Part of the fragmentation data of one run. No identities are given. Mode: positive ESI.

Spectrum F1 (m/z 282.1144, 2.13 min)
| m/e | Abund |
| :--- | :--- |
| 124.0857 | 100 |
| 123.0785 | 96 |
| 110.0708 | 56 |
| 282.1142 | 32 |
| 253.1115 | 17 |
| 221.1394 | 14 |
| 125.0894 | 11 |
| 254.1185 | 7 |
| 249.1351 | 7 |
| 111.0728 | 5 |
| 137.0831 | 3 |
| 144.0476 | 3 |
| 223.0992 | 3 |
| 139.0992 | 2 |

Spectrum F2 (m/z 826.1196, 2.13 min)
| m/e | Abund |
| :--- | :--- |
| 622.0321 | 100 |
| 205.0956 | 24 |
| 188.0705 | 18 |
| 623.0307 | 17 |
| 146.0592 | 8 |
| 206.1016 | 6 |
| 540.0042 | 4 |
| 558.0175 | 3 |
| 624.0294 | 3 |
| 455.9774 | 3 |
| 621.9410 | 2 |

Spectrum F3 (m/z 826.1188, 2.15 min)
| m/e | Abund |
| :--- | :--- |
| 622.0303 | 100 |
| 205.0981 | 30 |
| 188.0711 | 22 |
| 623.0291 | 16 |
| 540.0063 | 7 |
| 206.1000 | 5 |
| 624.0323 | 5 |
| 146.0604 | 4 |
| 331.9517 | 3 |
| 189.0760 | 2 |
| 243.9467 | 2 |
| 455.9951 | 2 |
| 558.0106 | 2 |
| 477.9880 | 2 |

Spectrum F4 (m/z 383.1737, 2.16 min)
| m/e | Abund |
| :--- | :--- |
| 383.1750 | 100 |
| 122.0703 | 28 |
| 325.1342 | 19 |
| 146.0590 | 18 |
| 123.0760 | 16 |
| 139.0945 | 10 |
| 188.0759 | 9 |
| 381.1334 | 7 |
| 253.1078 | 6 |
| 217.0902 | 5 |
| 346.9329 | 5 |
| 363.1208 | 5 |
| 115.0204 | 5 |
| 142.0331 | 5 |

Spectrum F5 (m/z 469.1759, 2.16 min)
| m/e | Abund |
| :--- | :--- |
| 469.1733 | 100 |
| 122.0709 | 25 |
| 205.0881 | 11 |
| 271.0632 | 10 |
| 437.1518 | 7 |
| 428.7537 | 6 |
| 448.1943 | 6 |
| 438.1423 | 6 |
| 137.0293 | 5 |
| 159.0654 | 5 |
| 312.1649 | 5 |
| 451.1576 | 5 |
| 464.5139 | 5 |
| 378.9947 | 5 |

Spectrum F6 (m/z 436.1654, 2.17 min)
| m/e | Abund |
| :--- | :--- |
| 436.1620 | 100 |
| 122.0714 | 51 |
| 123.0763 | 12 |
| 229.1039 | 8 |
| 145.0587 | 7 |
| 139.0982 | 7 |
| 327.0518 | 7 |
| 173.0481 | 6 |
| 416.1796 | 6 |
| 235.1071 | 6 |
| 233.1303 | 5 |
| 177.1102 | 5 |
| 222.0229 | 5 |
| 268.1222 | 5 |

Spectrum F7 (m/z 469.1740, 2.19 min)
| m/e | Abund |
| :--- | :--- |
| 469.1749 | 100 |
| 122.0694 | 50 |
| 139.0958 | 13 |
| 123.0724 | 9 |
| 221.1367 | 7 |
| 271.0834 | 5 |
| 150.0779 | 5 |
| 215.1402 | 5 |
| 167.0872 | 5 |
| 275.0068 | 5 |
| 237.0374 | 5 |
| 253.1107 | 5 |
| 308.1168 | 4 |
| 152.9973 | 4 |

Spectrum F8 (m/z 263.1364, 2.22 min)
| m/e | Abund |
| :--- | :--- |
| 261.1315 | 100 |
| 263.1353 | 41 |
| 133.1049 | 6 |
| 132.1020 | 4 |
| 130.0459 | 3 |
| 84.0805 | 2 |
| 244.1347 | 2 |
| 247.0184 | 2 |
| 261.0386 | 2 |
| 188.0627 | 2 |
| 199.1175 | 2 |

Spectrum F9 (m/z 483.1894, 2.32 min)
| m/e | Abund |
| :--- | :--- |
| 483.1903 | 100 |
| 122.0713 | 54 |
| 253.1124 | 9 |
| 327.1088 | 7 |
| 481.1865 | 7 |
| 431.6523 | 6 |
| 439.6878 | 6 |
| 305.1869 | 6 |
| 283.1289 | 5 |
| 339.0055 | 5 |
| 235.0478 | 5 |
| 465.1815 | 5 |
| 200.1101 | 5 |
| 220.1228 | 5 |

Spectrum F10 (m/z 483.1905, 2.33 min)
| m/e | Abund |
| :--- | :--- |
| 483.1876 | 100 |
| 122.0699 | 32 |
| 481.1758 | 8 |
| 481.1107 | 5 |
| 450.0981 | 5 |
| 437.1457 | 5 |
| 137.0933 | 5 |
| 191.1260 | 5 |
| 203.0604 | 5 |
| 480.1731 | 5 |
| 285.0780 | 4 |
| 264.0361 | 4 |
| 130.0670 | 4 |
| 480.2006 | 4 |

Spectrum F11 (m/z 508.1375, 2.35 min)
| m/e | Abund |
| :--- | :--- |
| 198.0575 | 100 |
| 122.0694 | 27 |
| 505.1859 | 22 |
| 317.0266 | 20 |
| 166.0243 | 18 |
| 508.1385 | 18 |
| 150.0950 | 14 |
| 135.0521 | 13 |
| 312.0909 | 12 |
| 110.0712 | 12 |
| 166.0828 | 12 |
| 332.1063 | 12 |
| 453.4132 | 12 |
| 203.9874 | 11 |

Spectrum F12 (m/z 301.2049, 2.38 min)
| m/e | Abund |
| :--- | :--- |
| 283.1744 | 100 |
| 89.0592 | 26 |
| 133.0846 | 23 |
| 177.1110 | 13 |
| 284.1781 | 13 |
| 285.1802 | 3 |
| 195.1218 | 3 |
| 239.1479 | 2 |

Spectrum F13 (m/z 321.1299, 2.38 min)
| m/e | Abund |
| :--- | :--- |
| 319.1360 | 100 |
| 321.1320 | 33 |
| 261.1323 | 9 |

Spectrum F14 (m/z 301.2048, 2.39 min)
| m/e | Abund |
| :--- | :--- |
| 283.1745 | 100 |
| 133.0853 | 30 |
| 89.0590 | 24 |
| 284.1777 | 12 |
| 177.1121 | 12 |
| 285.1801 | 3 |
| 195.1222 | 3 |
| 239.1500 | 2 |
| 134.0878 | 2 |
| 221.1410 | 2 |

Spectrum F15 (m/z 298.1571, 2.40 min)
| m/e | Abund |
| :--- | :--- |
| 283.1735 | 100 |
| 89.0594 | 38 |
| 133.0849 | 34 |
| 177.1104 | 23 |
| 103.0375 | 16 |
| 251.1507 | 5 |
| 163.0950 | 4 |
| 123.0776 | 4 |
| 131.0708 | 3 |
| 124.0879 | 3 |
| 269.1602 | 3 |
| 175.0966 | 3 |
| 221.1342 | 3 |
| 253.1104 | 3 |

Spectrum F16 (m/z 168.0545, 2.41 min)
| m/e | Abund |
| :--- | :--- |
| 168.0539 | 100 |
| 139.0533 | 11 |
| 117.0383 | 11 |
| 125.9845 | 10 |
| 84.9526 | 7 |
| 126.0446 | 5 |
| 108.0313 | 5 |
| 146.0381 | 5 |
| 109.9972 | 4 |
| 128.9859 | 4 |
| 116.9597 | 4 |
| 144.9588 | 4 |
| 163.0218 | 4 |
| 165.9809 | 4 |

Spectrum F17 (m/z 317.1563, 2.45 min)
| m/e | Abund |
| :--- | :--- |
| 317.1569 | 100 |
| 259.1164 | 41 |
| 123.0725 | 15 |
| 188.0710 | 14 |
| 315.1742 | 12 |
| 194.0807 | 11 |
| 144.0639 | 10 |
| 284.1069 | 9 |
| 307.1221 | 9 |
| 315.1449 | 9 |
| 126.0555 | 7 |
| 124.0909 | 7 |
| 208.0952 | 7 |
| 283.1309 | 7 |

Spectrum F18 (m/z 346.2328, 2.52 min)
| m/e | Abund |
| :--- | :--- |
| 327.2010 | 100 |
| 89.0592 | 45 |
| 133.0850 | 41 |
| 328.2044 | 30 |
| 177.1120 | 18 |
| 344.2277 | 7 |
| 329.2058 | 6 |
| 221.1376 | 5 |
| 283.1737 | 4 |
| 90.0626 | 3 |
| 178.1148 | 3 |
| 134.0894 | 3 |

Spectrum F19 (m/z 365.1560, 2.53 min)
| m/e | Abund |
| :--- | :--- |
| 365.1554 | 100 |
| 363.1620 | 51 |
| 305.1565 | 5 |
| 101.8568 | 1 |
| 245.8605 | 1 |
| 346.2023 | 1 |
| 277.0878 | 1 |
| 175.0944 | 1 |
| 242.1987 | 1 |
| 243.1227 | 1 |
| 356.0800 | 1 |
| 283.1203 | 1 |
| 323.0126 | 1 |

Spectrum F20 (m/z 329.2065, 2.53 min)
| m/e | Abund |
| :--- | :--- |
| 133.0853 | 100 |
| 327.2009 | 99 |
| 89.0590 | 98 |
| 177.1113 | 32 |
| 134.0884 | 10 |
| 221.1380 | 9 |
| 283.1729 | 9 |
| 239.1477 | 6 |
| 178.1134 | 6 |
| 90.0634 | 5 |
| 120.0805 | 4 |
| 329.2066 | 4 |
| 87.0420 | 3 |

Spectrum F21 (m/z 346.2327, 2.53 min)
| m/e | Abund |
| :--- | :--- |
| 327.2010 | 100 |
| 133.0853 | 42 |
| 89.0592 | 41 |
| 328.2035 | 27 |
| 177.1122 | 18 |
| 344.2272 | 5 |
| 221.1373 | 5 |
| 329.2057 | 5 |
| 134.0893 | 3 |
| 283.1758 | 3 |
| 178.1155 | 2 |
| 183.0784 | 2 |
| 239.1479 | 2 |

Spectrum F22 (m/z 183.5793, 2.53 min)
| m/e | Abund |
| :--- | :--- |
| 161.0636 | 100 |
| 139.0510 | 41 |
| 126.0434 | 38 |
| 163.0265 | 21 |
| 141.9592 | 18 |
| 148.0599 | 16 |
| 113.9622 | 12 |
| 117.0420 | 12 |
| 171.0349 | 12 |
| 86.9755 | 10 |
| 97.9657 | 8 |
| 127.0045 | 7 |
| 100.9896 | 7 |
| 141.9165 | 7 |

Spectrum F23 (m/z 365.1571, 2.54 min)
| m/e | Abund |
| :--- | :--- |
| 363.1625 | 100 |
| 365.1574 | 29 |
| 305.1568 | 9 |

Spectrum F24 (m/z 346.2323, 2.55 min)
| m/e | Abund |
| :--- | :--- |
| 327.2007 | 100 |
| 89.0590 | 44 |
| 133.0848 | 43 |
| 328.2052 | 32 |
| 177.1113 | 18 |
| 344.2296 | 8 |
| 134.0882 | 6 |
| 221.1362 | 6 |
| 329.2047 | 5 |
| 283.1733 | 4 |
| 239.1495 | 4 |
| 90.0621 | 3 |
| 201.1239 | 2 |

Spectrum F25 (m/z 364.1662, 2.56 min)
| m/e | Abund |
| :--- | :--- |
| 364.1661 | 100 |
| 305.1569 | 68 |

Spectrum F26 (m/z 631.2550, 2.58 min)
| m/e | Abund |
| :--- | :--- |
| 631.2544 | 100 |
| 599.2313 | 71 |
| 122.0709 | 47 |
| 124.0871 | 21 |
| 221.1383 | 15 |
| 325.1415 | 15 |
| 613.2473 | 14 |
| 281.1031 | 9 |
| 167.0916 | 9 |
| 255.1113 | 8 |
| 81.0420 | 8 |
| 299.1142 | 8 |
| 123.0780 | 7 |
| 283.1165 | 7 |

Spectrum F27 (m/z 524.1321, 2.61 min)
| m/e | Abund |
| :--- | :--- |
| 524.1361 | 100 |
| 348.0999 | 32 |
| 168.0995 | 15 |
| 284.1408 | 15 |
| 151.0965 | 13 |
| 349.0958 | 11 |
| 135.0535 | 9 |
| 522.2586 | 9 |
| 313.1533 | 8 |
| 350.0905 | 8 |
| 314.1685 | 7 |
| 128.0540 | 7 |
| 295.1391 | 7 |
| 167.1135 | 6 |

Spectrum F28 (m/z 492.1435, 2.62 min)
| m/e | Abund |
| :--- | :--- |
| 492.1474 | 100 |
| 316.1140 | 92 |
| 182.0639 | 69 |
| 317.1237 | 24 |
| 150.0936 | 19 |
| 122.0732 | 15 |
| 388.1481 | 13 |
| 136.0718 | 10 |
| 318.1179 | 10 |
| 482.6788 | 9 |
| 245.0587 | 9 |
| 81.0677 | 8 |
| 319.1490 | 8 |
| 167.0343 | 7 |

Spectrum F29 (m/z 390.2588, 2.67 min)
| m/e | Abund |
| :--- | :--- |
| 371.2274 | 100 |
| 133.0853 | 39 |
| 89.0592 | 37 |
| 372.2302 | 22 |
| 177.1119 | 21 |
| 388.2541 | 15 |
| 221.1380 | 5 |
| 373.2320 | 4 |
| 327.2010 | 3 |
| 205.0889 | 3 |
| 134.0889 | 3 |
| 283.1747 | 3 |
| 265.1623 | 2 |

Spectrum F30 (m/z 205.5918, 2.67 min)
| m/e | Abund |
| :--- | :--- |
| 161.0636 | 100 |
| 183.0776 | 99 |
| 139.0518 | 48 |
| 163.0253 | 20 |
| 145.0156 | 15 |
| 189.0442 | 12 |
| 181.0372 | 11 |
| 148.0557 | 10 |
| 126.0506 | 8 |
| 152.0571 | 8 |
| 174.0671 | 8 |
| 164.0263 | 7 |
| 184.0781 | 7 |
| 147.0773 | 6 |

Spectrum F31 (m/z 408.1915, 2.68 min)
| m/e | Abund |
| :--- | :--- |
| 408.1912 | 100 |
| 349.1841 | 38 |
| 350.1823 | 6 |
| 375.9651 | 3 |
| 254.0276 | 3 |

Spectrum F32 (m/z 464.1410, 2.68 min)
| m/e | Abund |
| :--- | :--- |
| 464.1396 | 100 |
| 123.0778 | 41 |
| 124.0854 | 38 |
| 110.0699 | 17 |
| 221.1380 | 12 |
| 122.0723 | 12 |
| 393.2124 | 10 |
| 281.1057 | 8 |
| 139.0979 | 8 |
| 283.1174 | 8 |
| 254.1188 | 8 |
| 371.2261 | 7 |
| 253.1144 | 6 |
| 208.0339 | 6 |

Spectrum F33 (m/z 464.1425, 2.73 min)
| m/e | Abund |
| :--- | :--- |
| 464.1415 | 100 |
| 123.0784 | 35 |
| 124.0858 | 23 |
| 110.0695 | 15 |
| 253.1098 | 11 |
| 122.0698 | 10 |
| 221.1400 | 9 |
| 283.1178 | 7 |
| 282.1076 | 7 |
| 125.0900 | 4 |
| 249.1330 | 4 |
| 144.0439 | 4 |
| 281.1180 | 3 |
| 123.0577 | 3 |

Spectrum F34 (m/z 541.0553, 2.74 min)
| m/e | Abund |
| :--- | :--- |
| 271.0301 | 100 |
| 156.0109 | 56 |
| 272.0349 | 13 |
| 273.0344 | 5 |
| 157.0129 | 5 |
| 539.2635 | 3 |

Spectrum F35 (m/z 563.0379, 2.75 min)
| m/e | Abund |
| :--- | :--- |
| 293.0134 | 100 |
| 300.1552 | 20 |
| 294.0191 | 16 |
| 295.0078 | 8 |
| 560.3011 | 7 |
| 156.0105 | 4 |
| 312.0287 | 3 |
| 317.1768 | 3 |
| 163.1204 | 3 |
| 159.0184 | 3 |
| 340.1129 | 3 |
| 271.0372 | 3 |
| 367.0416 | 3 |
| 518.3510 | 3 |

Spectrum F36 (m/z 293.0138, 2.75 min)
| m/e | Abund |
| :--- | :--- |
| 293.0143 | 100 |
| 243.0388 | 16 |
| 263.0129 | 12 |
| 193.1275 | 10 |
| 217.0910 | 9 |
| 239.0848 | 9 |
| 290.0147 | 9 |
| 122.0720 | 9 |
| 259.0388 | 9 |
| 147.0421 | 8 |
| 202.1059 | 8 |
| 203.8594 | 8 |
| 230.1655 | 8 |
| 243.0129 | 8 |

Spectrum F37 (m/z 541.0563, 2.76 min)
| m/e | Abund |
| :--- | :--- |
| 271.0305 | 100 |
| 156.0108 | 39 |
| 272.0343 | 15 |
| 273.0231 | 7 |
| 157.0147 | 7 |
| 363.0127 | 4 |
| 158.0098 | 3 |
| 402.1058 | 3 |
| 273.9758 | 3 |
| 373.1091 | 2 |
| 150.0571 | 2 |
| 195.0762 | 2 |
| 340.1147 | 2 |

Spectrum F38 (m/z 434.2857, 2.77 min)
| m/e | Abund |
| :--- | :--- |
| 415.2535 | 100 |
| 133.0849 | 38 |
| 89.0592 | 34 |
| 432.2797 | 32 |
| 177.1111 | 20 |
| 416.2580 | 20 |
| 221.1379 | 5 |
| 417.2603 | 5 |
| 371.2262 | 4 |
| 134.0875 | 3 |
| 265.1645 | 3 |
| 327.2001 | 2 |
| 309.1884 | 2 |

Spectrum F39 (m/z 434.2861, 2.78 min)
| m/e | Abund |
| :--- | :--- |
| 415.2537 | 100 |
| 133.0853 | 40 |
| 89.0594 | 35 |
| 432.2802 | 30 |
| 416.2574 | 23 |
| 177.1118 | 19 |
| 221.1383 | 7 |
| 417.2607 | 5 |
| 327.2002 | 3 |
| 371.2262 | 3 |
| 134.0881 | 3 |
| 227.1035 | 3 |
| 265.1641 | 2 |
| 90.0623 | 2 |

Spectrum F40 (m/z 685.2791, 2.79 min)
| m/e | Abund |
| :--- | :--- |
| 415.2519 | 100 |
| 416.2576 | 25 |
| 133.0837 | 14 |
| 89.0587 | 8 |
| 177.1102 | 7 |
| 271.0361 | 7 |
| 275.7346 | 5 |
| 417.2602 | 5 |
| 485.7875 | 5 |
| 564.2570 | 5 |
| 316.7373 | 4 |
| 234.0725 | 4 |
| 484.0011 | 4 |
| 651.1800 | 4 |

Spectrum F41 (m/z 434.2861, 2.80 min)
| m/e | Abund |
| :--- | :--- |
| 415.2537 | 100 |
| 89.0592 | 39 |
| 133.0852 | 39 |
| 432.2805 | 33 |
| 416.2568 | 22 |
| 177.1114 | 19 |
| 221.1382 | 7 |
| 417.2581 | 5 |
| 371.2267 | 3 |
| 265.1655 | 3 |
| 327.2013 | 3 |
| 434.2859 | 2 |
| 134.0888 | 2 |
| 178.1161 | 2 |

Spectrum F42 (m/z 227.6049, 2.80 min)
| m/e | Abund |
| :--- | :--- |
| 205.0901 | 100 |
| 161.0650 | 72 |
| 183.0795 | 50 |
| 145.0166 | 31 |
| 207.0560 | 23 |
| 126.0426 | 22 |
| 139.0521 | 20 |
| 189.0435 | 14 |
| 163.0263 | 12 |
| 100.9954 | 8 |
| 181.9592 | 7 |
| 208.0560 | 7 |
| 159.0169 | 7 |
| 203.9191 | 7 |

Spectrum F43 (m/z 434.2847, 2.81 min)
| m/e | Abund |
| :--- | :--- |
| 415.2540 | 100 |
| 133.0854 | 36 |
| 432.2803 | 32 |
| 89.0594 | 29 |
| 416.2572 | 24 |
| 177.1114 | 17 |
| 221.1384 | 7 |
| 417.2580 | 5 |
| 371.2273 | 4 |
| 134.0894 | 3 |
| 327.2020 | 3 |
| 265.1628 | 3 |

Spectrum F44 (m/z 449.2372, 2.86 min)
| m/e | Abund |
| :--- | :--- |
| 449.2383 | 100 |
| 122.0741 | 30 |
| 103.0376 | 25 |
| 391.1886 | 21 |
| 201.1243 | 17 |
| 300.1232 | 14 |
| 123.0756 | 13 |
| 393.2039 | 12 |
| 168.0975 | 11 |
| 345.1442 | 11 |
| 152.9822 | 11 |
| 154.0308 | 10 |
| 447.1711 | 10 |
| 447.6762 | 10 |

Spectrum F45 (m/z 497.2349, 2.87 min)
| m/e | Abund |
| :--- | :--- |
| 497.2358 | 100 |
| 330.0822 | 1 |
| 369.1552 | 1 |
| 299.0950 | 1 |
| 450.2188 | 1 |
| 199.1188 | 1 |
| 123.0820 | 1 |
| 294.2149 | 1 |
| 449.1561 | 1 |
| 401.1533 | 1 |
| 235.9951 | 1 |
| 411.0968 | 1 |
| 233.0756 | 1 |
| 366.0907 | 1 |

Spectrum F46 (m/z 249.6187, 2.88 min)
| m/e | Abund |
| :--- | :--- |
| 227.1032 | 100 |
| 207.0522 | 48 |
| 161.0634 | 41 |
| 205.0935 | 35 |
| 189.0422 | 31 |
| 233.0682 | 29 |
| 163.0285 | 23 |
| 183.0767 | 18 |
| 145.0152 | 17 |
| 196.0845 | 17 |
| 218.0973 | 11 |
| 124.9880 | 9 |
| 228.1019 | 9 |
| 174.0726 | 9 |

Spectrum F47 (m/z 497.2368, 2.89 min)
| m/e | Abund |
| :--- | :--- |
| 497.2369 | 100 |
| 495.2406 | 81 |
| 437.2308 | 7 |
| 438.2372 | 2 |

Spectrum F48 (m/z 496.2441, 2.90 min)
| m/e | Abund |
| :--- | :--- |
| 496.2438 | 100 |
| 437.2354 | 47 |
| 438.2393 | 8 |

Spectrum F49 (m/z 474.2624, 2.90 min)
| m/e | Abund |
| :--- | :--- |
| 459.2797 | 100 |
| 89.0591 | 38 |
| 133.0852 | 37 |
| 177.1112 | 21 |
| 460.2838 | 14 |
| 221.1384 | 7 |
| 415.2544 | 3 |
| 103.0379 | 3 |
| 371.2270 | 3 |
| 309.1887 | 2 |
| 327.2008 | 2 |
| 265.1635 | 2 |
| 87.0434 | 2 |

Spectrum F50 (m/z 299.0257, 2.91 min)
| m/e | Abund |
| :--- | :--- |
| 299.0291 | 100 |
| 184.0069 | 48 |
| 148.0510 | 15 |
| 167.0922 | 11 |
| 123.0786 | 10 |
| 120.0403 | 9 |
| 270.1224 | 9 |
| 286.1405 | 9 |
| 119.0890 | 8 |
| 180.9506 | 8 |
| 107.0600 | 6 |
| 177.9624 | 6 |
| 166.0747 | 6 |
| 168.1230 | 6 |

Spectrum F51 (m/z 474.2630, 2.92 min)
| m/e | Abund |
| :--- | :--- |
| 459.2791 | 100 |
| 89.0592 | 38 |
| 133.0855 | 37 |
| 177.1116 | 21 |
| 460.2839 | 15 |
| 221.1378 | 6 |
| 103.0391 | 4 |
| 87.0432 | 4 |
| 371.2301 | 4 |
| 265.1631 | 4 |
| 131.0696 | 2 |
| 415.2549 | 2 |

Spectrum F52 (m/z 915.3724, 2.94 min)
| m/e | Abund |
| :--- | :--- |
| 915.3669 | 100 |
| 599.2222 | 31 |
| 299.1387 | 26 |
| 255.1118 | 22 |
| 600.2316 | 18 |
| 597.2521 | 17 |
| 124.0849 | 13 |
| 897.3685 | 13 |
| 122.0710 | 12 |
| 167.0939 | 12 |
| 601.2369 | 11 |
| 283.1220 | 11 |
| 599.2723 | 10 |
| 898.3370 | 10 |

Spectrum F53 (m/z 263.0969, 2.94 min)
| m/e | Abund |
| :--- | :--- |
| 263.1002 | 100 |
| 243.7749 | 14 |
| 225.0878 | 13 |
| 179.0088 | 13 |
| 151.0960 | 12 |
| 261.1403 | 11 |
| 95.0813 | 10 |
| 133.0217 | 10 |
| 203.0730 | 10 |
| 181.0569 | 10 |
| 252.0820 | 9 |
| 85.0270 | 9 |
| 212.0821 | 9 |
| 195.0535 | 8 |

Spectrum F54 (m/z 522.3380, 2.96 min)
| m/e | Abund |
| :--- | :--- |
| 503.3063 | 100 |
| 520.3324 | 87 |
| 133.0852 | 46 |
| 89.0591 | 46 |
| 504.3090 | 23 |
| 177.1118 | 19 |
| 221.1381 | 8 |
| 505.3145 | 6 |
| 522.3365 | 5 |
| 265.1630 | 4 |
| 459.2794 | 3 |
| 87.0434 | 3 |
| 134.0882 | 3 |
| 271.1317 | 3 |

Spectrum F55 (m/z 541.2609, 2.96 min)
| m/e | Abund |
| :--- | :--- |
| 541.2628 | 100 |
| 539.2668 | 5 |
| 244.1265 | 2 |
| 514.3916 | 1 |
| 265.1092 | 1 |
| 336.1212 | 1 |
| 315.1237 | 1 |
| 409.1825 | 1 |
| 229.1600 | 1 |
| 215.0505 | 1 |
| 263.0503 | 1 |
| 510.1230 | 1 |
| 277.0644 | 1 |
| 301.1114 | 1 |

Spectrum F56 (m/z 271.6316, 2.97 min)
| m/e | Abund |
| :--- | :--- |
| 249.1160 | 100 |
| 207.0540 | 30 |
| 233.0692 | 29 |
| 251.0808 | 29 |
| 145.0172 | 26 |
| 183.0777 | 25 |
| 163.0287 | 23 |
| 189.0430 | 21 |
| 227.1025 | 21 |
| 161.0633 | 19 |
| 139.0523 | 16 |
| 196.0850 | 15 |
| 205.0897 | 12 |
| 174.0719 | 11 |

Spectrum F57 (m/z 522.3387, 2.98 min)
| m/e | Abund |
| :--- | :--- |
| 503.3061 | 100 |
| 520.3334 | 94 |
| 133.0853 | 50 |
| 89.0595 | 47 |
| 504.3095 | 23 |
| 177.1112 | 21 |
| 221.1377 | 7 |
| 265.1635 | 5 |
| 522.3375 | 5 |
| 505.3124 | 5 |
| 459.2771 | 3 |
| 87.0433 | 3 |
| 309.1907 | 3 |
| 134.0887 | 3 |

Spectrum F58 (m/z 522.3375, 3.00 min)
| m/e | Abund |
| :--- | :--- |
| 503.3058 | 100 |
| 520.3330 | 96 |
| 133.0851 | 47 |
| 89.0589 | 37 |
| 504.3102 | 25 |
| 177.1115 | 21 |
| 198.0579 | 8 |
| 221.1379 | 7 |
| 325.1018 | 6 |
| 505.3132 | 5 |
| 149.0704 | 4 |
| 309.1912 | 4 |
| 90.0623 | 4 |
| 87.0431 | 3 |

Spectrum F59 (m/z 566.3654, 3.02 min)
| m/e | Abund |
| :--- | :--- |
| 564.3594 | 100 |
| 547.3329 | 68 |
| 133.0850 | 36 |
| 89.0590 | 32 |
| 548.3357 | 17 |
| 177.1117 | 16 |
| 566.3629 | 6 |
| 221.1368 | 4 |
| 87.0449 | 3 |
| 549.3391 | 3 |
| 265.1653 | 2 |
| 134.0889 | 2 |
| 503.3091 | 2 |

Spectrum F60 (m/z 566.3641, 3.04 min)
| m/e | Abund |
| :--- | :--- |
| 564.3589 | 100 |
| 547.3325 | 66 |
| 133.0853 | 36 |
| 89.0592 | 34 |
| 548.3358 | 18 |
| 177.1117 | 14 |
| 566.3638 | 6 |
| 221.1368 | 5 |
| 549.3386 | 4 |
| 134.0892 | 3 |
| 265.1620 | 2 |
| 309.1918 | 2 |

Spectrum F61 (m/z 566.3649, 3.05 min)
| m/e | Abund |
| :--- | :--- |
| 564.3589 | 100 |
| 547.3315 | 67 |
| 89.0592 | 40 |
| 133.0852 | 36 |
| 548.3349 | 14 |
| 177.1113 | 14 |
| 566.3655 | 6 |
| 221.1375 | 4 |
| 549.3370 | 3 |
| 309.1902 | 3 |
| 87.0431 | 3 |
| 265.1653 | 2 |
| 134.0885 | 2 |

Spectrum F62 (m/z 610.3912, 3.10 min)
| m/e | Abund |
| :--- | :--- |
| 608.3849 | 100 |
| 591.3596 | 46 |
| 89.0592 | 29 |
| 133.0852 | 27 |
| 592.3621 | 13 |
| 177.1113 | 12 |
| 610.3914 | 6 |
| 221.1377 | 4 |
| 87.0433 | 3 |
| 593.3677 | 3 |
| 134.0885 | 3 |

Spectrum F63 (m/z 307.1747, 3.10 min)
| m/e | Abund |
| :--- | :--- |
| 89.0588 | 100 |
| 133.0850 | 75 |
| 144.0746 | 68 |
| 188.1033 | 64 |
| 307.1713 | 52 |
| 166.0906 | 47 |
| 134.0882 | 39 |
| 177.1112 | 38 |
| 110.0725 | 27 |
| 175.0685 | 24 |
| 107.0583 | 21 |
| 221.1490 | 20 |
| 277.1221 | 17 |
| 181.0624 | 16 |

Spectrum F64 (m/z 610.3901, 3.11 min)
| m/e | Abund |
| :--- | :--- |
| 608.3856 | 100 |
| 591.3587 | 44 |
| 133.0853 | 22 |
| 89.0592 | 18 |
| 592.3611 | 13 |
| 177.1115 | 8 |
| 610.3903 | 6 |
| 593.3632 | 3 |
| 221.1356 | 3 |

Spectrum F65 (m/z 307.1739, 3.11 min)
| m/e | Abund |
| :--- | :--- |
| 144.0765 | 100 |
| 89.0602 | 86 |
| 166.0880 | 45 |
| 133.0856 | 43 |
| 188.1019 | 33 |
| 178.1161 | 26 |
| 305.1534 | 20 |
| 193.0643 | 20 |
| 221.1418 | 16 |
| 260.1258 | 16 |
| 177.1124 | 15 |
| 90.0643 | 13 |
| 217.0087 | 12 |
| 277.1243 | 12 |

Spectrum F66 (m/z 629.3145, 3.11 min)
| m/e | Abund |
| :--- | :--- |
| 629.3148 | 100 |
| 627.3184 | 26 |
| 626.2368 | 6 |
| 627.2467 | 5 |
| 569.3124 | 3 |
| 122.0702 | 3 |
| 425.1505 | 3 |
| 281.1053 | 2 |
| 235.1113 | 2 |
| 627.2136 | 2 |
| 167.0912 | 2 |
| 315.1514 | 2 |
| 124.0844 | 2 |
| 314.0833 | 1 |

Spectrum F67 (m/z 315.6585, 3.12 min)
| m/e | Abund |
| :--- | :--- |
| 315.6583 | 100 |
| 207.0529 | 23 |
| 233.0701 | 19 |
| 293.1408 | 18 |
| 166.0865 | 15 |
| 251.0775 | 13 |
| 277.0955 | 12 |
| 161.0669 | 12 |
| 294.1458 | 11 |
| 89.0593 | 11 |
| 189.0464 | 11 |
| 174.0740 | 10 |
| 218.0969 | 10 |
| 271.1273 | 9 |

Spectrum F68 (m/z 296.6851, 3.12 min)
| m/e | Abund |
| :--- | :--- |
| 89.0598 | 100 |
| 133.0854 | 63 |
| 177.1139 | 32 |
| 124.0803 | 31 |
| 102.0680 | 30 |
| 155.0985 | 18 |
| 80.0540 | 13 |
| 146.0907 | 10 |
| 221.1360 | 6 |
| 111.0744 | 6 |
| 107.0713 | 5 |
| 199.1239 | 5 |
| 131.0699 | 5 |
| 164.1013 | 4 |

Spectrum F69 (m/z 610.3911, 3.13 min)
| m/e | Abund |
| :--- | :--- |
| 608.3864 | 100 |
| 591.3593 | 49 |
| 89.0595 | 28 |
| 133.0853 | 24 |
| 592.3615 | 12 |
| 177.1107 | 10 |
| 610.3885 | 6 |
| 221.1371 | 4 |
| 593.3660 | 3 |
| 87.0434 | 2 |
| 265.1641 | 2 |

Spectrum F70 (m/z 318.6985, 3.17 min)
| m/e | Abund |
| :--- | :--- |
| 89.0591 | 100 |
| 133.0855 | 95 |
| 177.1106 | 34 |
| 155.0991 | 26 |
| 102.0676 | 25 |
| 124.0806 | 24 |
| 301.1181 | 23 |
| 283.1069 | 22 |
| 241.0972 | 16 |
| 80.0539 | 12 |
| 302.1099 | 10 |
| 221.1407 | 9 |
| 146.0934 | 8 |
| 111.0726 | 7 |

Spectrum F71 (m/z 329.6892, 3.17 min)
| m/e | Abund |
| :--- | :--- |
| 89.0592 | 100 |
| 144.0768 | 78 |
| 166.0907 | 74 |
| 133.0855 | 54 |
| 177.1122 | 28 |
| 188.1045 | 22 |
| 328.1224 | 18 |
| 207.0987 | 13 |
| 189.0902 | 11 |
| 161.0962 | 10 |
| 210.1172 | 10 |
| 165.0907 | 9 |
| 208.0985 | 8 |
| 265.1554 | 7 |

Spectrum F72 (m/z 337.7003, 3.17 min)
| m/e | Abund |
| :--- | :--- |
| 166.0891 | 100 |
| 89.0583 | 67 |
| 188.1007 | 65 |
| 133.0861 | 60 |
| 315.1597 | 53 |
| 144.0754 | 52 |
| 233.0699 | 47 |
| 251.0820 | 45 |
| 189.0420 | 38 |
| 207.0569 | 33 |
| 177.1128 | 28 |
| 232.1299 | 24 |
| 321.1220 | 24 |
| 145.0161 | 24 |

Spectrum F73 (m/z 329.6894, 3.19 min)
| m/e | Abund |
| :--- | :--- |
| 89.0592 | 100 |
| 133.0852 | 87 |
| 207.1015 | 84 |
| 144.0751 | 68 |
| 189.0921 | 68 |
| 166.0893 | 62 |
| 122.0270 | 51 |
| 177.1113 | 43 |
| 328.1198 | 43 |
| 161.0942 | 37 |
| 151.0216 | 23 |
| 162.1003 | 22 |
| 239.0756 | 19 |
| 188.1004 | 17 |

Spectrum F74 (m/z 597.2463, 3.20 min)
| m/e | Abund |
| :--- | :--- |
| 597.2495 | 100 |
| 122.0716 | 25 |
| 123.0771 | 14 |
| 263.1547 | 8 |
| 347.1120 | 7 |
| 281.0990 | 7 |
| 249.1324 | 5 |
| 348.1066 | 5 |
| 244.1245 | 5 |
| 285.1213 | 5 |
| 250.1298 | 4 |
| 283.1098 | 4 |
| 196.1035 | 4 |
| 595.2905 | 4 |

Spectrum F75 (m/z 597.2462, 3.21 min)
| m/e | Abund |
| :--- | :--- |
| 597.2467 | 100 |
| 122.0699 | 16 |
| 263.1498 | 8 |
| 347.1068 | 8 |
| 244.1299 | 6 |
| 123.0784 | 5 |
| 299.1396 | 4 |
| 167.0908 | 4 |
| 249.1353 | 4 |
| 237.1145 | 3 |
| 348.1028 | 3 |
| 281.1078 | 3 |
| 221.1402 | 3 |
| 595.2950 | 2 |

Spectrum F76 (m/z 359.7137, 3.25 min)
| m/e | Abund |
| :--- | :--- |
| 89.0594 | 100 |
| 133.0854 | 69 |
| 166.0907 | 63 |
| 188.1012 | 39 |
| 144.0767 | 37 |
| 351.2026 | 27 |
| 210.1148 | 25 |
| 254.1424 | 23 |
| 337.1664 | 20 |
| 189.0429 | 19 |
| 177.1139 | 15 |
| 207.0507 | 12 |
| 351.7010 | 11 |
| 232.1274 | 11 |

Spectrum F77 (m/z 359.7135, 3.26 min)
| m/e | Abund |
| :--- | :--- |
| 89.0598 | 100 |
| 166.0905 | 84 |
| 144.0769 | 73 |
| 351.1990 | 59 |
| 188.1039 | 54 |
| 133.0857 | 53 |
| 210.1150 | 41 |
| 232.1292 | 28 |
| 177.1132 | 26 |
| 321.1225 | 17 |
| 174.0732 | 14 |
| 254.1518 | 13 |
| 337.1696 | 13 |
| 163.0240 | 12 |

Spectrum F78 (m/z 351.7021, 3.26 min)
| m/e | Abund |
| :--- | :--- |
| 89.0593 | 100 |
| 133.0843 | 78 |
| 144.0769 | 65 |
| 188.1028 | 50 |
| 166.0886 | 50 |
| 177.1110 | 39 |
| 210.1167 | 27 |
| 205.0981 | 20 |
| 153.0855 | 19 |
| 243.1499 | 19 |
| 131.0683 | 16 |
| 259.0041 | 10 |
| 338.6649 | 10 |
| 212.8345 | 9 |

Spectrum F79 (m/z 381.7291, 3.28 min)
| m/e | Abund |
| :--- | :--- |
| 133.0837 | 100 |
| 89.0589 | 94 |
| 210.1191 | 57 |
| 188.1070 | 56 |
| 177.1104 | 52 |
| 166.0898 | 51 |
| 144.0752 | 47 |
| 277.0984 | 38 |
| 221.1396 | 30 |
| 254.1533 | 29 |
| 373.2159 | 25 |
| 373.7174 | 23 |
| 283.1665 | 22 |
| 102.0665 | 21 |

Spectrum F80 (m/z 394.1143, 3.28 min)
| m/e | Abund |
| :--- | :--- |
| 349.0865 | 100 |
| 350.0879 | 24 |
| 261.0695 | 16 |
| 215.0649 | 11 |
| 303.0781 | 10 |
| 290.0668 | 9 |
| 167.0223 | 8 |
| 259.0932 | 7 |
| 136.0794 | 7 |
| 370.6731 | 6 |
| 144.0751 | 6 |
| 87.0438 | 6 |
| 277.0565 | 6 |
| 197.1364 | 6 |

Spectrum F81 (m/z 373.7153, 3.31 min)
| m/e | Abund |
| :--- | :--- |
| 89.0588 | 100 |
| 133.0856 | 55 |
| 144.0774 | 52 |
| 166.0896 | 47 |
| 188.1019 | 43 |
| 210.1160 | 19 |
| 177.1123 | 18 |
| 221.1379 | 14 |
| 90.0634 | 12 |
| 232.1308 | 7 |
| 283.1748 | 6 |
| 134.0859 | 5 |
| 102.0688 | 5 |
| 276.9797 | 3 |

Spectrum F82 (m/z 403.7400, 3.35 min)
| m/e | Abund |
| :--- | :--- |
| 89.0588 | 100 |
| 133.0852 | 84 |
| 395.2270 | 73 |
| 166.0889 | 66 |
| 144.0767 | 53 |
| 188.1027 | 47 |
| 210.1163 | 42 |
| 177.1128 | 38 |
| 395.7270 | 30 |
| 221.1383 | 28 |
| 384.2379 | 26 |
| 232.1291 | 21 |
| 199.1261 | 17 |
| 254.1413 | 14 |

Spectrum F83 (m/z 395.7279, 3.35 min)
| m/e | Abund |
| :--- | :--- |
| 89.0585 | 100 |
| 133.0847 | 98 |
| 144.0773 | 52 |
| 166.0899 | 46 |
| 177.1111 | 34 |
| 188.1031 | 33 |
| 221.1369 | 32 |
| 210.1146 | 29 |
| 199.0207 | 25 |
| 232.1295 | 16 |
| 254.1389 | 16 |
| 393.1498 | 15 |
| 90.0630 | 11 |
| 134.0894 | 10 |

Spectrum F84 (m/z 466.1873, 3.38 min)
| m/e | Abund |
| :--- | :--- |
| 466.1880 | 100 |
| 299.1273 | 20 |
| 122.0714 | 12 |
| 187.0842 | 9 |
| 123.0788 | 8 |
| 457.1805 | 7 |
| 205.0925 | 7 |
| 163.0880 | 7 |
| 271.1077 | 6 |
| 206.1063 | 5 |
| 301.1240 | 5 |
| 448.1685 | 5 |
| 207.1095 | 5 |
| 317.1150 | 5 |

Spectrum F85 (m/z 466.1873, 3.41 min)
| m/e | Abund |
| :--- | :--- |
| 466.1882 | 100 |
| 299.1304 | 33 |
| 122.0702 | 27 |
| 124.0845 | 16 |
| 205.0952 | 11 |
| 281.1139 | 10 |
| 299.1030 | 10 |
| 271.1070 | 10 |
| 317.1144 | 9 |
| 123.0755 | 8 |
| 457.1825 | 8 |
| 273.1216 | 8 |
| 221.1437 | 6 |
| 315.1308 | 6 |

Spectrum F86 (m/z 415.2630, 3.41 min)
| m/e | Abund |
| :--- | :--- |
| 133.0847 | 100 |
| 89.0588 | 87 |
| 177.1116 | 40 |
| 144.0771 | 25 |
| 221.1372 | 20 |
| 155.0983 | 17 |
| 166.0888 | 15 |
| 265.1609 | 15 |
| 146.0934 | 14 |
| 199.1240 | 11 |
| 124.0800 | 11 |
| 243.1525 | 11 |
| 406.2484 | 11 |
| 413.7105 | 8 |

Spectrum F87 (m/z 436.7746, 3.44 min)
| m/e | Abund |
| :--- | :--- |
| 89.0592 | 100 |
| 133.0853 | 90 |
| 177.1104 | 67 |
| 221.1383 | 27 |
| 435.2241 | 25 |
| 210.1176 | 20 |
| 199.1239 | 20 |
| 188.0999 | 18 |
| 428.2647 | 16 |
| 144.0775 | 15 |
| 124.0829 | 15 |
| 155.0993 | 13 |
| 166.0878 | 13 |
| 243.1552 | 12 |

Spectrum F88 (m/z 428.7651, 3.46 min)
| m/e | Abund |
| :--- | :--- |
| 89.0585 | 100 |
| 133.0847 | 83 |
| 177.1121 | 58 |
| 221.1364 | 33 |
| 102.0670 | 21 |
| 155.0983 | 20 |
| 124.0811 | 19 |
| 146.0928 | 17 |
| 87.0441 | 13 |
| 80.0539 | 11 |
| 190.1193 | 9 |
| 199.1355 | 8 |
| 164.1018 | 5 |
| 111.0749 | 5 |

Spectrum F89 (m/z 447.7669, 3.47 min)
| m/e | Abund |
| :--- | :--- |
| 89.0591 | 100 |
| 188.1010 | 94 |
| 193.0508 | 76 |
| 439.2536 | 75 |
| 133.0836 | 71 |
| 177.1107 | 64 |
| 232.1289 | 58 |
| 210.1161 | 29 |
| 254.1441 | 25 |
| 166.0897 | 24 |
| 221.1356 | 24 |
| 276.1587 | 23 |
| 103.0371 | 22 |
| 195.0973 | 22 |

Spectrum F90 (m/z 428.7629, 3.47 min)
| m/e | Abund |
| :--- | :--- |
| 133.0847 | 100 |
| 89.0592 | 76 |
| 199.1234 | 29 |
| 124.0802 | 25 |
| 177.1124 | 25 |
| 155.0988 | 22 |
| 146.0984 | 18 |
| 111.0710 | 18 |
| 193.0500 | 17 |
| 221.1364 | 14 |
| 80.0538 | 12 |
| 219.1138 | 10 |
| 243.1565 | 10 |
| 87.0412 | 8 |

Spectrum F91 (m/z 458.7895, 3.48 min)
| m/e | Abund |
| :--- | :--- |
| 133.0854 | 100 |
| 89.0587 | 88 |
| 177.1106 | 36 |
| 221.1364 | 33 |
| 457.2348 | 32 |
| 166.0884 | 23 |
| 155.0996 | 21 |
| 243.1518 | 20 |
| 144.0753 | 15 |
| 265.1652 | 15 |
| 102.0662 | 13 |
| 188.1033 | 13 |
| 299.1423 | 11 |
| 122.0691 | 11 |

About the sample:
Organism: Homo sapiens
Acquired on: maXis impact HD
Preparation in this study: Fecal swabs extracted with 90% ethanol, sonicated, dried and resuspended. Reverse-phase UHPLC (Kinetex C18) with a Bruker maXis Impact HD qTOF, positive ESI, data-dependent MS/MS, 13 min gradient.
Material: stool (fecal swab)
Extract: 90% ethanol-water
Method: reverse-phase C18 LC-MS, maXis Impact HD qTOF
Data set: American Gut Phase 1 - Metabolomics
Keywords: human, stool, fecal, metabolome
